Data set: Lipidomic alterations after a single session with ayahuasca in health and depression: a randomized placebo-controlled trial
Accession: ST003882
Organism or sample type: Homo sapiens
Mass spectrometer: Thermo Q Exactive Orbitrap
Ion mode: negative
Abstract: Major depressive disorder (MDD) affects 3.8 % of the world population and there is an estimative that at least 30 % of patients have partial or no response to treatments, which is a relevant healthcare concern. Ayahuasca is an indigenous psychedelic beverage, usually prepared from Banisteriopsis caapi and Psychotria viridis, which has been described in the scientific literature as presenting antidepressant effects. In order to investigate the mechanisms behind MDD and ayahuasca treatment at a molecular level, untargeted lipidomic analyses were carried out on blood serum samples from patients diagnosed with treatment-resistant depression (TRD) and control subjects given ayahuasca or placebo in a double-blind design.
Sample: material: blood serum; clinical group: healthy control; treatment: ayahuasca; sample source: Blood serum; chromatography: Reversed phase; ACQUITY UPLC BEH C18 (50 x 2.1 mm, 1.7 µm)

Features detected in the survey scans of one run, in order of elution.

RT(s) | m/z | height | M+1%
268 | 419.2833 | 4.5e5 | -
268 | 455.2141 | 3.9e5 | 34
268 | 467.3123 | 3.7e5 | -
268 | 449.2760 | 3.1e5 | -
268 | 423.2604 | 3.0e5 | 42
268 | 687.5426 | 2.8e5 | 62
268 | 327.2539 | 1.9e5 | -
268 | 585.4861 | 1.3e5 | -
268 | 317.2247 | 1.1e5 | -
268 | 178.9632 | 1.1e5 | -
268 | 274.9623 | 1.0e5 | -
268 | 343.1761 | 9.8e4 | -
269 | 445.2550 | 4.7e5 | 24
269 | 366.2260 | 1.4e5 | -
269 | 505.2635 | 1.2e5 | -
269 | 597.2258 | 1.1e5 | -
269 | 520.2416 | 1.1e5 | -
269 | 527.2558 | 9.6e4 | -
270 | 521.2401 | 4.0e5 | 32
270 | 141.0113 | 2.5e5 | -
270 | 118.0411 | 1.3e5 | -
270 | 512.8385 | 9.6e4 | -
270 | 412.8740 | 8.5e4 | -
272 | 146.9718 | 1.2e5 | -
273 | 356.9772 | 1.0e5 | -
273 | 140.9737 | 9.3e4 | -
275 | 141.0614 | 1.3e5 | -
275 | 217.0878 | 1.2e5 | -
276 | 141.0115 | 2.4e5 | -
276 | 125.9000 | 9.3e4 | -
280 | 478.2938 | 2.2e5 | -
280 | 413.2908 | 1.5e5 | -
281 | 141.0115 | 2.5e5 | -
281 | 125.9003 | 1.2e5 | -
281 | 145.0870 | 8.9e4 | -
282 | 375.2753 | 2.2e5 | -
283 | 564.3443 | 3.1e5 | 29
284 | 351.2517 | 9.0e4 | -
285 | 217.0904 | 8.8e4 | -
287 | 602.3465 | 1.4e5 | 44
289 | 433.9553 | 1.0e5 | -
289 | 526.3149 | 2.4e5 | 32
289 | 387.2027 | 9.2e4 | -
291 | 141.0115 | 2.7e5 | -
291 | 146.9598 | 1.4e5 | -
291 | 149.0607 | 8.7e4 | -
292 | 357.2802 | 1.5e5 | -
294 | 626.3464 | 2.0e5 | 42
294 | 431.2283 | 8.7e4 | -
297 | 351.2517 | 1.4e5 | -
297 | 365.2365 | 1.4e5 | -
298 | 216.9203 | 1.2e5 | -
298 | 141.0921 | 1.0e5 | -
298 | 224.0233 | 9.3e4 | -
299 | 418.9130 | 9.2e4 | -
301 | 345.1556 | 9.2e4 | -
301 | 197.9632 | 1.7e5 | -
301 | 436.2835 | 1.3e5 | -
301 | 269.0132 | 1.1e5 | -
302 | 141.0115 | 2.6e5 | -
302 | 146.9595 | 1.2e5 | -
302 | 316.9250 | 1.0e5 | -
303 | 442.9798 | 9.8e4 | -
304 | 396.9831 | 1.1e5 | -
304 | 470.2607 | 9.7e4 | -
305 | 146.9720 | 1.3e5 | -
305 | 125.9002 | 1.0e5 | -
306 | 401.2182 | 1.1e5 | -
306 | 287.0446 | 8.9e4 | -
307 | 552.3309 | 4.2e5 | 42
308 | 578.3464 | 4.1e5 | 27
308 | 217.0869 | 1.2e5 | -
308 | 159.1026 | 1.2e5 | -
309 | 390.3124 | 4.8e5 | -
309 | 547.3114 | 9.0e4 | -
310 | 259.1553 | 9.0e4 | -
311 | 141.0116 | 2.7e5 | -
311 | 411.1617 | 2.1e5 | -
311 | 233.9786 | 1.1e5 | -
311 | 684.3497 | 1.1e5 | -
311 | 209.0044 | 9.0e4 | -
312 | 413.1590 | 1.1e5 | -
312 | 216.9888 | 1.2e5 | -
313 | 248.0800 | 1.2e5 | -
313 | 217.0903 | 1.0e5 | -
313 | 155.1078 | 9.3e4 | -
314 | 681.2966 | 5.2e5 | 45
314 | 375.2753 | 3.1e5 | 19
314 | 216.9174 | 1.4e5 | -
314 | 140.9726 | 1.2e5 | -
314 | 375.2936 | 1.0e5 | -
314 | 567.2249 | 9.5e4 | -
316 | 467.2863 | 2.0e5 | -
316 | 597.2179 | 8.8e4 | -
317 | 205.1598 | 1.4e5 | -
317 | 548.2577 | 1.3e5 | -
317 | 217.0877 | 1.1e5 | -
317 | 431.2285 | 9.5e4 | -
317 | 187.1340 | 9.1e4 | -
318 | 141.0614 | 1.3e5 | -
